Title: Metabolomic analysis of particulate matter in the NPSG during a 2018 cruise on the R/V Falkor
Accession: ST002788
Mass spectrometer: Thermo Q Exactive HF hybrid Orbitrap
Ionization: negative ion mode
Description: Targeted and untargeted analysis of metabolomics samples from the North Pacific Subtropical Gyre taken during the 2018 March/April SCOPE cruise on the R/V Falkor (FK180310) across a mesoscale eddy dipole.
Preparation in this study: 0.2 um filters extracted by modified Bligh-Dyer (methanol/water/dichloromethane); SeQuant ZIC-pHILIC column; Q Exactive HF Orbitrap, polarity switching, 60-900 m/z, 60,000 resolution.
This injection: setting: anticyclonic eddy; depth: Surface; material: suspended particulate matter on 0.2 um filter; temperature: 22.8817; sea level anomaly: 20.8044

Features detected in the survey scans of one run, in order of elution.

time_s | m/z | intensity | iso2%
1275 | 369.386 | 2.8e5 | -
1275 | 73.028 | 2.4e5 | -
1275 | 156.942 | 2.4e5 | -
1275 | 388.888 | 2.3e5 | -
1276 | 747.789 | 6.2e5 | -
1276 | 157.051 | 5.9e5 | -
1276 | 175.062 | 4.8e5 | -
1276 | 789.780 | 4.3e5 | -
1276 | 162.066 | 3.8e5 | -
1276 | 177.077 | 2.8e5 | -
1276 | 408.883 | 2.6e5 | -
1276 | 139.050 | 2.6e5 | -
1277 | 754.417 | 5.3e5 | -
1277 | 146.979 | 4.6e5 | -
1277 | 661.453 | 4.4e5 | -
1277 | 667.286 | 3.3e5 | -
1277 | 878.209 | 3.3e5 | -
1277 | 376.371 | 3.1e5 | -
1277 | 569.314 | 2.3e5 | -
1278 | 655.788 | 6.8e5 | -
1278 | 420.878 | 5.0e5 | -
1278 | 315.402 | 4.6e5 | -
1278 | 99.019 | 3.5e5 | -
1278 | 750.762 | 3.0e5 | -
1278 | 720.267 | 2.9e5 | -
1278 | 569.814 | 2.9e5 | -
1278 | 69.008 | 2.6e5 | -
1278 | 81.014 | 2.4e5 | -
1278 | 101.023 | 2.3e5 | -
1278 | 591.317 | 2.2e5 | -
1279 | 125.034 | 4.6e5 | -
1279 | 102.989 | 3.9e5 | -
1279 | 335.398 | 2.6e5 | -
1280 | 315.902 | 3.7e5 | -
1280 | 409.883 | 1.9e5 | -
1281 | 277.925 | 5.4e5 | -
1281 | 754.754 | 4.4e5 | -
1281 | 418.898 | 1.7e5 | -
1282 | 203.986 | 5.1e5 | -
1282 | 758.784 | 4.7e5 | -
1282 | 622.317 | 4.7e5 | -
1282 | 389.385 | 3.5e5 | -
1282 | 814.233 | 2.9e5 | -
1282 | 61.017 | 2.8e5 | -
1282 | 469.859 | 1.7e5 | -
1282 | 606.787 | 1.5e5 | -
1282 | 710.117 | 6.3e5 | -
1282 | 689.452 | 5.4e5 | -
1282 | 760.090 | 4.5e5 | -
1282 | 811.762 | 4.5e5 | -
1282 | 504.860 | 4.5e5 | -
1282 | 549.818 | 3.9e5 | -
1282 | 630.833 | 3.6e5 | -
1282 | 76.003 | 3.0e5 | -
1282 | 340.909 | 2.7e5 | -
1282 | 99.005 | 2.7e5 | -
1282 | 588.838 | 2.6e5 | -
1282 | 641.781 | 2.4e5 | -
1282 | 90.970 | 2.1e5 | -
1282 | 843.381 | 2.1e5 | -
1282 | 218.950 | 1.8e5 | -
1283 | 682.124 | 5.3e5 | -
1283 | 485.854 | 5.3e5 | -
1283 | 508.835 | 5.1e5 | -
1283 | 719.095 | 5.1e5 | -
1283 | 825.060 | 4.7e5 | -
1283 | 724.087 | 4.1e5 | -
1283 | 774.749 | 3.0e5 | -
1283 | 759.407 | 2.8e5 | -
1283 | 445.890 | 2.4e5 | -
1283 | 129.055 | 2.4e5 | -
1283 | 327.904 | 2.1e5 | -
1284 | 732.427 | 6.3e5 | -
1284 | 676.111 | 5.3e5 | -
1284 | 822.753 | 5.2e5 | -
1284 | 795.407 | 4.7e5 | -
1284 | 768.738 | 3.8e5 | -
1284 | 805.738 | 3.7e5 | -
1284 | 325.904 | 3.5e5 | -
1284 | 354.936 | 3.5e5 | -
1284 | 227.314 | 3.4e5 | -
1284 | 768.083 | 3.3e5 | -
1284 | 355.920 | 3.3e5 | -
1284 | 443.853 | 2.9e5 | -
1284 | 621.286 | 2.4e5 | -
1284 | 191.958 | 2.2e5 | -
1284 | 727.754 | 2.1e5 | -
1284 | 777.754 | 1.5e5 | -
1285 | 480.853 | 6.8e5 | -
1285 | 855.724 | 5.6e5 | -
1285 | 730.785 | 5.1e5 | -
1285 | 873.378 | 4.8e5 | -
1285 | 589.831 | 4.6e5 | -
1285 | 878.209 | 4.0e5 | -
1285 | 81.990 | 3.9e5 | -
1285 | 737.418 | 3.7e5 | -
1285 | 293.920 | 3.2e5 | -
1285 | 860.381 | 3.0e5 | -
1285 | 830.050 | 2.9e5 | -
1285 | 124.971 | 2.9e5 | -
1285 | 182.931 | 2.7e5 | -
1285 | 780.232 | 2.1e5 | -
1285 | 458.829 | 2.1e5 | -
1285 | 73.028 | 1.8e5 | -
1285 | 274.926 | 1.7e5 | -
1286 | 738.113 | 5.9e5 | -
1286 | 527.330 | 4.1e5 | -
1286 | 757.748 | 3.3e5 | -
1286 | 60.947 | 2.5e5 | -
1286 | 507.334 | 2.3e5 | -
1286 | 439.902 | 1.9e5 | -
1286 | 123.018 | 1.8e5 | -
1287 | 409.854 | 3.3e5 | -
1287 | 100.039 | 2.0e5 | -
1288 | 139.993 | 5.6e5 | -
1288 | 838.392 | 3.7e5 | -
1288 | 257.930 | 2.7e5 | -
1288 | 270.921 | 2.2e5 | -
1288 | 67.029 | 2.1e5 | -
1288 | 253.927 | 1.9e5 | -
1288 | 74.961 | 1.8e5 | -
1288 | 199.170 | 1.5e5 | -
1289 | 648.119 | 6.6e5 | -
1289 | 523.859 | 6.0e5 | -
1289 | 732.763 | 4.2e5 | -
1289 | 379.918 | 3.9e5 | -
1289 | 273.954 | 3.0e5 | -
1289 | 91.021 | 2.5e5 | -
1289 | 460.901 | 2.5e5 | -
1289 | 717.289 | 2.5e5 | -
1289 | 356.399 | 6.0e5 | -
1289 | 270.942 | 5.9e5 | -
1289 | 399.884 | 5.1e5 | -
1289 | 800.771 | 5.0e5 | -
1289 | 328.898 | 4.1e5 | -
1289 | 60.967 | 3.8e5 | -
1289 | 803.070 | 3.6e5 | -
1289 | 227.948 | 3.5e5 | -
1289 | 653.795 | 3.4e5 | -
1289 | 886.725 | 3.2e5 | -
1289 | 121.040 | 3.1e5 | -
1289 | 179.986 | 3.1e5 | -
1289 | 644.298 | 3.0e5 | -
1289 | 168.961 | 3.0e5 | -
1289 | 651.783 | 3.0e5 | -
1289 | 394.929 | 2.9e5 | -
1289 | 177.946 | 2.7e5 | -
1289 | 60.957 | 2.4e5 | -
1289 | 167.988 | 2.2e5 | -
1289 | 90.008 | 1.6e5 | -
1290 | 409.381 | 6.9e5 | -
1290 | 782.075 | 4.9e5 | -
1290 | 845.725 | 4.3e5 | -
1290 | 708.270 | 4.3e5 | -
1290 | 538.334 | 4.0e5 | -
1290 | 339.925 | 3.9e5 | -
1290 | 227.318 | 3.7e5 | -
1290 | 127.995 | 2.1e5 | -
1291 | 157.051 | 3.5e5 | -
